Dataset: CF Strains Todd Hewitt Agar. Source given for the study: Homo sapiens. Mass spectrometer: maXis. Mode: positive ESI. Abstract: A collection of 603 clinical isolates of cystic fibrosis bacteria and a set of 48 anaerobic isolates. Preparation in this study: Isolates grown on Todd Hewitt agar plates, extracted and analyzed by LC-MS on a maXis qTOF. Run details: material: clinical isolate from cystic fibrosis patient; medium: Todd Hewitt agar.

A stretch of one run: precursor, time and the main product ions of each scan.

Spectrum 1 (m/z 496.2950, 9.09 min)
139.042 11
162.905 10
179.069 9
185.884 9
197.098 13
211.092 14
228.047 12
244.083 10
308.140 9
343.203 10
350.318 11
357.032 10
357.145 10
382.323 8
411.270 9
417.355 9
450.228 9
453.330 10
478.411 11
478.811 10
494.330 11
496.294 100

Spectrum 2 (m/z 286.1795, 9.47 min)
72.005 10
91.061 15
106.065 14
119.147 11
131.070 9
146.061 41
148.075 12
170.053 10
175.062 39
176.065 36
186.055 100
187.060 13
188.070 41
189.074 10
189.153 10
195.872 10
200.073 10
202.090 7
217.889 8
233.905 10
284.325 11
286.178 16

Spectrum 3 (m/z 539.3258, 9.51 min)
105.068 12
133.097 15
156.061 12
176.041 18
184.890 13
190.125 14
194.118 17
238.144 12
262.181 14
263.104 13
264.121 24
282.279 26
283.274 12
294.336 14
329.239 13
345.153 12
452.500 17
536.514 13
537.274 12
537.364 16
537.624 13
539.321 100

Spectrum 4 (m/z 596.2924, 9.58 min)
91.949 8
115.090 12
116.070 7
175.088 8
176.031 8
197.118 8
239.093 9
250.283 7
259.942 7
285.005 12
310.308 15
311.293 11
323.267 14
327.338 13
341.283 7
347.162 7
403.254 9
475.281 8
497.273 12
538.308 8
592.752 7
596.292 100

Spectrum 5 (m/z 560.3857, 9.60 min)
140.061 21
151.076 15
177.088 25
184.888 15
197.035 24
291.076 16
313.168 18
347.140 29
348.155 15
403.204 100
404.204 55
441.314 16
448.269 18
459.262 64
497.432 15
500.365 15
503.331 17
515.320 28
516.322 19
536.883 25
558.567 18
560.380 24

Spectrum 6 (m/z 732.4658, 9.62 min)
73.028 16
87.043 14
115.106 16
166.007 15
184.076 35
247.180 15
306.170 22
313.270 16
324.935 13
389.246 13
396.326 13
504.851 14
577.331 14
589.513 24
612.441 14
620.348 14
667.388 14
673.472 16
686.440 18
688.439 14
729.002 18
732.463 100

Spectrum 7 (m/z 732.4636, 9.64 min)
95.084 10
109.104 10
134.069 9
153.096 10
203.133 10
233.170 11
279.265 10
288.157 13
306.951 9
307.169 18
339.284 11
552.338 9
590.521 15
592.437 12
629.487 10
672.443 23
673.440 10
686.451 12
687.441 23
688.445 25
730.448 13
732.468 100

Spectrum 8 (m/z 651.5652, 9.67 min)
81.071 33
115.086 72
159.076 58
205.087 51
223.098 88
224.104 44
329.239 39
351.299 39
369.308 58
377.322 33
378.309 42
395.323 50
396.311 32
476.257 33
568.417 43
590.400 47
591.408 33
591.489 32
648.432 78
649.391 100
649.440 54
651.573 57

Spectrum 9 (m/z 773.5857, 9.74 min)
111.092 8
176.073 10
201.104 11
215.166 8
219.174 24
220.180 10
221.091 9
233.173 9
245.112 11
255.118 9
283.112 10
298.196 10
350.909 9
368.107 8
389.258 12
509.350 12
549.275 10
553.438 10
607.399 10
663.447 10
731.954 10
773.583 100

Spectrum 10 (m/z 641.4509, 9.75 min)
140.129 10
155.922 7
168.111 9
188.113 7
189.113 11
205.169 11
244.791 9
260.132 9
262.144 9
271.177 12
280.151 24
281.154 9
294.165 9
298.162 39
317.186 23
322.161 8
335.190 30
464.240 8
469.271 8
477.316 100
478.321 15
641.446 45

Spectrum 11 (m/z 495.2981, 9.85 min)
104.977 12
130.162 12
152.025 12
184.884 10
191.944 14
207.216 17
233.103 11
243.214 11
265.186 15
279.133 11
324.892 11
339.319 13
363.169 15
413.276 12
438.387 11
439.845 10
443.329 13
453.330 12
454.219 16
493.449 12
493.568 11
495.301 100

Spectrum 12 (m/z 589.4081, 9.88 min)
87.045 14
109.108 13
135.970 15
153.054 15
199.131 100
200.130 13
204.183 11
221.100 10
287.144 11
295.193 16
317.974 13
333.320 11
365.112 12
392.875 10
413.266 21
414.266 11
441.217 11
490.364 12
551.327 12
565.892 14
587.377 15
587.551 19

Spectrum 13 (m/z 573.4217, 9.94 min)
177.088 16
197.079 13
225.117 12
237.111 18
239.075 11
247.097 15
249.126 13
266.134 23
287.157 11
293.171 12
359.227 12
360.241 11
378.249 13
392.890 12
400.244 12
413.251 12
461.296 29
462.300 20
496.958 12
545.935 14
571.416 12
573.420 100

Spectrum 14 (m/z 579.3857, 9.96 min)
86.096 12
93.067 14
202.117 13
244.732 12
271.196 14
277.942 12
293.270 12
299.299 12
314.246 12
330.846 12
355.954 12
371.149 14
412.217 14
413.199 12
413.278 14
422.737 13
467.261 16
519.377 12
538.542 12
576.415 12
577.370 37
579.383 100

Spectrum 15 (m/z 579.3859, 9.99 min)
132.103 15
133.095 14
164.120 15
168.045 17
190.970 10
214.141 11
233.173 12
237.145 11
242.275 11
324.291 12
344.755 12
473.264 11
492.347 13
492.435 12
497.295 11
537.305 11
559.568 11
575.442 11
576.881 15
577.366 63
577.475 12
579.385 100

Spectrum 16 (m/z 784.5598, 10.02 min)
117.094 36
132.102 35
175.135 46
176.141 25
186.127 29
215.146 100
244.164 27
251.159 25
258.162 25
259.167 28
270.702 25
273.181 30
291.227 52
331.725 31
466.344 25
505.328 31
510.270 25
667.841 31
679.448 34
679.486 29
780.552 32
784.555 34

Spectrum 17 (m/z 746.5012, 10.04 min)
85.104 24
86.094 21
164.008 20
242.829 22
260.165 38
390.278 21
417.720 29
427.763 27
458.116 22
473.354 21
564.313 21
575.594 26
576.567 22
604.540 27
607.376 29
609.400 21
615.367 22
635.386 23
675.452 21
685.467 47
686.481 28
746.499 100

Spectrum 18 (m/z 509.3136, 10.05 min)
80.948 12
81.073 9
97.103 9
123.115 9
132.085 9
177.090 10
181.083 10
188.162 10
193.083 12
199.126 11
201.067 10
201.112 11
297.280 9
312.148 12
317.124 9
323.160 9
339.306 9
466.257 9
481.242 9
491.447 10
507.326 11
509.312 100

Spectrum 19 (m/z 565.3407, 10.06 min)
150.104 18
208.176 13
226.949 13
232.184 13
251.117 13
282.279 36
284.821 12
301.224 13
309.160 13
309.317 14
310.309 23
311.310 15
312.324 17
327.329 14
329.318 15
330.983 12
407.275 13
431.281 17
525.404 14
562.355 13
563.385 12
565.339 100

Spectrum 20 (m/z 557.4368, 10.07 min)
84.042 6
100.073 7
117.096 8
117.958 6
139.040 7
176.073 9
178.165 6
278.067 6
284.816 8
311.282 6
327.193 7
362.889 6
367.207 7
446.431 6
457.276 10
493.406 6
504.225 7
513.343 9
525.214 6
529.245 6
555.524 7
557.435 100

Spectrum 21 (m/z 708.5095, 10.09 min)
75.043 38
111.117 44
221.241 42
223.058 45
293.205 37
309.328 37
355.062 37
453.156 40
468.880 38
495.274 37
496.272 59
501.292 37
563.488 100
564.513 76
591.087 40
607.397 56
608.375 38
663.455 80
704.459 38
705.463 46
705.508 39
706.978 53

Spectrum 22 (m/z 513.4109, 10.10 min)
90.975 4
109.100 3
133.088 3
155.109 3
176.067 5
197.079 3
198.087 4
219.124 3
254.795 3
284.264 5
285.821 3
318.794 3
345.164 4
372.163 3
401.219 5
402.227 7
422.390 4
448.353 3
457.286 8
510.436 4
511.348 4
513.411 100

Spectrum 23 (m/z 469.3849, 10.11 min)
74.919 6
110.105 8
157.094 6
171.003 7
182.074 5
235.132 7
236.038 7
242.947 6
270.242 6
281.059 5
288.760 6
296.208 6
311.085 6
311.302 7
355.306 6
356.112 7
397.756 6
412.322 6
427.229 5
466.438 7
467.362 8
469.385 100

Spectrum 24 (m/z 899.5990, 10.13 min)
87.047 13
113.095 8
133.085 9
175.137 15
215.149 8
219.038 12
219.174 25
290.038 9
305.188 8
465.334 8
682.416 8
683.445 7
729.954 7
733.476 8
736.500 8
737.504 7
807.824 8
843.557 8
891.400 9
897.691 10
898.030 7
899.599 100

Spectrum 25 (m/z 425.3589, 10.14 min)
135.104 5
151.136 5
232.181 4
235.128 7
256.259 5
277.170 6
281.152 6
305.727 5
326.654 7
327.272 6
339.233 5
346.884 3
379.378 4
382.370 4
390.380 4
397.308 4
416.888 6
419.766 5
423.276 6
423.342 4
425.358 100

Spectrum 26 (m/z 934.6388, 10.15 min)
415.173 65
471.238 48
472.235 21
527.299 88
581.238 43
582.239 28
620.287 19
637.299 56
638.302 35
639.421 18
640.444 23
675.356 22
676.344 22
677.356 23
693.364 100
694.370 34
695.378 31
731.410 37
732.414 22
749.434 22
750.432 24
934.637 20

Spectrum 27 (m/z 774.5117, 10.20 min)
131.034 7
219.175 7
293.096 8
334.162 11
335.174 7
351.180 7
382.024 7
407.316 7
422.272 8
450.262 8
550.328 7
583.361 7
601.349 8
628.495 7
714.482 18
714.579 7
715.483 16
733.385 7
771.019 8
772.484 13
772.609 7
774.512 100

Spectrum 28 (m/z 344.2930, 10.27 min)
55.086 8
90.985 7
147.078 4
176.107 4
189.116 7
218.030 6
230.120 5
230.151 7
244.172 5
245.180 5
256.212 4
272.080 5
301.259 5
313.070 5
315.250 5
324.190 5
328.264 24
329.275 15
330.272 6
342.242 11
342.304 5
344.295 100

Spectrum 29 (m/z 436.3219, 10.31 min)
65.890 6
81.084 7
101.070 6
134.885 6
149.893 8
150.024 6
254.976 7
258.969 7
265.251 6
267.291 5
297.137 6
354.931 6
373.378 6
377.241 6
380.253 13
381.261 7
392.390 7
406.269 7
415.104 6
420.290 6
433.394 6
436.320 100

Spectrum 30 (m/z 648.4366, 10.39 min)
115.089 18
116.070 10
130.161 11
132.105 10
142.156 11
151.081 12
171.852 9
307.109 21
363.173 100
364.182 28
365.176 14
391.290 15
418.351 11
419.235 45
420.233 24
475.297 49
476.297 24
533.448 12
645.359 11
645.504 22
646.361 22
646.467 9

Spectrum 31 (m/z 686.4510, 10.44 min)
164.004 20
165.007 15
200.121 16
203.130 17
221.138 15
243.155 14
394.243 15
409.265 15
435.180 15
523.478 16
545.455 16
547.469 17
549.486 74
627.454 15
633.454 15
642.956 18
643.426 18
645.361 24
683.443 29
683.501 31
684.501 24
686.451 100

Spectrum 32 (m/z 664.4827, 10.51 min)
115.914 24
123.111 24
157.124 27
175.033 40
213.211 32
245.087 24
246.150 21
271.088 26
374.293 25
384.133 39
492.541 21
495.263 30
496.263 33
523.404 26
523.473 77
524.473 30
551.326 71
552.328 29
607.395 100
608.397 57
661.486 25
662.309 23

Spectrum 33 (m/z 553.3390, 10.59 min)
157.086 14
180.895 11
184.884 11
203.181 14
213.008 12
244.126 10
258.227 13
298.337 10
346.166 10
352.792 12
417.387 13
427.232 10
491.249 10
497.276 48
497.328 23
498.282 36
499.283 13
516.138 10
550.628 100
551.353 16
551.432 17
551.631 62

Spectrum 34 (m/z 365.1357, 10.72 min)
77.038 88
84.082 91
97.101 100
113.026 50
125.100 74
135.118 72
149.134 69
150.134 51
183.181 64
184.175 65
184.880 45
191.080 96
213.017 51
251.215 51
300.136 71
302.755 67
320.119 78
348.987 86
349.332 62
352.296 56
362.446 62
363.154 53

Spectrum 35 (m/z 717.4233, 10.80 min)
120.965 21
137.134 13
164.006 14
265.255 21
313.017 15
402.292 25
497.274 44
529.456 13
575.501 14
576.513 16
577.518 100
578.516 47
579.537 16
655.374 21
669.400 86
670.407 26
671.408 15
686.145 14
702.400 88
702.477 16
703.398 43
717.433 20

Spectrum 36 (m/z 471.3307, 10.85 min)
95.051 12
117.096 14
121.099 11
122.915 11
162.046 12
162.910 13
172.000 11
176.066 19
184.893 12
196.142 11
257.247 13
269.141 10
305.029 15
332.972 10
343.096 10
375.991 9
423.363 11
461.950 12
469.285 12
469.338 15
469.535 9
471.331 100

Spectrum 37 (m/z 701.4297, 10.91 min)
109.101 5
115.113 6
136.938 5
158.963 5
186.120 6
279.150 4
306.221 5
345.021 5
401.165 5
438.291 5
459.381 5
512.266 5
559.329 5
563.502 11
589.504 5
644.361 6
645.370 5
657.749 5
698.450 7
698.511 5
699.458 5
701.430 100

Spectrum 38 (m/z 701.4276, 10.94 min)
186.152 6
200.118 5
222.005 6
223.093 5
229.146 6
244.157 7
267.170 6
377.386 5
389.252 4
389.901 4
413.271 5
535.344 5
615.139 4
625.900 5
646.144 5
655.429 5
655.938 4
686.769 5
698.453 6
699.544 6
699.881 6
701.427 100

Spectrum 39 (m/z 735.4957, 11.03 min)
91.051 17
117.096 19
193.161 18
195.102 16
195.147 16
210.085 16
239.086 21
368.345 23
369.077 18
396.100 16
441.216 19
479.042 16
647.414 22
648.400 21
669.514 41
670.195 17
673.462 17
689.458 19
731.528 29
732.526 28
733.494 40
735.495 100

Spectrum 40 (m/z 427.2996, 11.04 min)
107.969 11
132.987 11
134.023 13
175.043 12
181.104 12
189.019 11
192.912 11
204.126 13
245.928 12
246.973 11
251.083 11
258.956 11
292.032 12
295.094 12
319.980 12
350.016 13
363.382 12
381.290 14
393.675 14
425.293 20
425.784 12
427.304 100

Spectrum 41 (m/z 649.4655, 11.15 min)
109.112 10
115.086 12
121.070 9
183.076 8
213.074 16
229.066 11
251.792 8
286.138 11
309.293 8
365.196 8
477.309 10
529.579 8
535.345 10
536.317 8
537.338 8
538.357 12
581.360 8
589.431 8
630.495 8
647.439 57
647.523 11
649.467 100

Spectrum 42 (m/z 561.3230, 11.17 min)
95.086 18
97.029 16
175.949 16
226.940 16
264.998 14
281.172 15
282.183 17
282.279 16
285.123 16
310.312 26
337.091 15
379.274 17
388.940 14
433.394 15
461.399 13
515.320 34
517.476 13
543.249 15
559.305 13
559.375 49
559.518 100
561.318 75

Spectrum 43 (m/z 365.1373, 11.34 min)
90.975 69
97.064 100
107.081 73
162.051 70
166.156 81
184.885 86
197.042 53
213.005 58
216.033 58
221.115 76
228.284 31
235.056 86
297.065 64
323.232 43
350.325 35
363.200 42

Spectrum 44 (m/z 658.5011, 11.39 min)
133.088 14
158.961 10
184.164 12
184.885 10
226.953 10
285.918 11
287.114 13
316.222 10
385.221 11
389.085 10
389.242 12
393.225 11
432.238 14
461.920 10
488.034 13
518.458 11
544.358 14
546.366 20
576.391 12
648.401 11
656.479 24
658.500 100

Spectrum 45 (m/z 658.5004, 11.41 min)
63.017 11
176.068 14
192.777 10
221.041 11
225.074 18
227.093 10
236.998 11
287.990 12
358.231 12
414.225 11
417.388 10
432.232 17
433.243 10
484.339 11
544.361 38
545.367 19
546.375 27
546.479 19
550.604 10
589.582 11
656.488 34
658.503 100

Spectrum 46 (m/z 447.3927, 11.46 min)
90.979 11
106.952 10
107.965 9
118.088 11
132.106 12
163.105 10
175.033 17
176.065 29
184.885 10
185.890 11
226.950 14
244.055 11
244.077 9
245.062 10
279.200 10
305.220 10
341.199 12
399.253 10
444.322 9
445.237 100
445.314 19
445.357 14

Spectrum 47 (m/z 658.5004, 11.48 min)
90.981 7
151.107 7
223.091 6
227.087 7
251.118 5
308.259 5
339.992 6
416.243 6
423.126 7
438.999 5
448.412 7
454.978 6
497.282 7
538.612 7
546.378 28
547.381 7
557.431 6
642.875 6
655.629 6
656.487 8
656.543 7
658.501 100

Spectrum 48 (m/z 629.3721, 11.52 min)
115.088 11
116.091 9
176.068 6
181.158 6
216.928 6
217.936 6
226.883 5
238.874 6
275.122 7
310.298 6
353.319 5
369.306 17
370.309 6
425.127 7
453.312 5
553.323 7
609.380 6
614.258 6
626.926 5
627.341 7
627.554 7
629.371 100

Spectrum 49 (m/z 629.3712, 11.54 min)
115.089 7
116.069 6
157.009 4
192.035 4
232.957 5
239.237 4
272.973 4
332.207 5
351.291 4
369.310 4
370.303 6
372.337 5
441.213 4
444.162 4
481.346 4
508.690 4
545.062 4
553.312 4
586.389 4
626.408 4
627.388 4
629.371 100

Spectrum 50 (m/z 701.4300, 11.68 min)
62.049 12
165.087 9
177.109 11
244.147 9
311.297 11
333.034 10
443.924 8
455.343 8
459.280 11
473.005 8
488.522 8
564.506 9
578.523 9
612.526 10
639.463 10
643.592 8
658.943 10
675.952 9
698.460 14
698.939 10
699.452 9
701.430 100

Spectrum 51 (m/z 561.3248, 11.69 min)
114.138 13
118.991 13
123.116 14
158.961 9
161.111 12
188.075 13
282.281 25
310.325 20
371.246 12
425.317 9
460.738 11
508.351 10
514.402 15
515.327 18
516.340 11
518.355 12
558.380 12
559.379 28
559.483 13
559.518 52
559.569 12
561.330 100

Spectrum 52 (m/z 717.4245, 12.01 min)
119.084 11
130.164 13
151.110 16
176.071 10
226.954 10
274.180 11
341.192 12
371.744 11
415.234 11
441.216 15
449.298 12
497.281 100
497.567 10
498.280 53
531.233 11
575.516 14
578.527 21
650.459 12
713.492 10
714.639 10
715.496 19
717.424 36

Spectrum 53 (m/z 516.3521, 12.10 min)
66.908 33
158.968 32
164.956 37
176.065 68
177.058 33
184.888 37
222.995 37
226.946 50
243.946 30
268.303 35
272.126 35
284.267 30
284.817 32
373.243 37
381.993 36
411.321 30
412.286 36
431.227 35
471.287 37
513.404 39
514.483 33
516.350 100

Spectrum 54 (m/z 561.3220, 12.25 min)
90.977 12
133.979 19
135.021 12
162.053 14
176.067 12
195.102 11
226.956 12
232.094 17
253.144 11
270.149 11
281.310 14
282.280 11
485.498 12
499.305 12
515.330 21
516.323 20
521.381 11
538.833 11
546.446 11
559.380 100
559.511 28
561.325 53

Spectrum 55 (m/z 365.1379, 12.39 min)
122.988 71
142.121 57
162.051 100
162.135 92
183.184 81
184.170 49
184.886 78
226.949 67
294.887 65
296.963 39
363.136 81

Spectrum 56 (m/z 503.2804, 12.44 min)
95.084 13
161.020 13
162.049 26
183.066 11
184.888 22
185.890 15
185.990 17
216.920 13
244.844 11
252.114 12
279.123 11
296.907 11
318.702 15
320.860 12
368.951 12
389.180 11
437.235 12
457.273 34
458.274 12
460.379 13
501.393 12
503.283 100

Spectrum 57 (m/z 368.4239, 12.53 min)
112.117 5
116.987 4
125.977 5
163.006 5
176.063 15
183.183 9
184.888 6
185.887 5
223.090 5
233.036 5
265.247 8
294.128 5
298.079 8
301.128 5
315.999 4
324.321 17
339.277 7
349.328 5
359.790 7
363.029 5
364.174 4
368.423 100

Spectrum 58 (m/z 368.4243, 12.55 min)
83.088 8
95.086 6
113.136 10
162.048 9
183.185 7
195.052 5
200.003 5
233.118 6
261.206 4
298.100 10
310.129 5
324.328 13
325.325 9
326.327 4
329.776 5
340.824 6
352.397 4
366.370 5
368.425 100

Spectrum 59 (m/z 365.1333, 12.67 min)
90.975 100
136.994 48
158.963 67
162.998 39
174.128 56
183.186 60
184.890 71
245.199 42
253.144 47
299.082 51
307.150 36
324.354 48
349.311 63
363.165 43

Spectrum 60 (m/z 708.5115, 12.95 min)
164.009 5
304.145 5
322.203 4
363.163 5
439.208 5
495.264 72
495.323 4
496.268 19
497.275 8
551.328 89
552.330 41
553.337 5
607.390 100
607.477 5
608.393 46
609.397 18
610.388 6
663.453 66
664.457 31
665.461 14
705.546 6
708.506 6
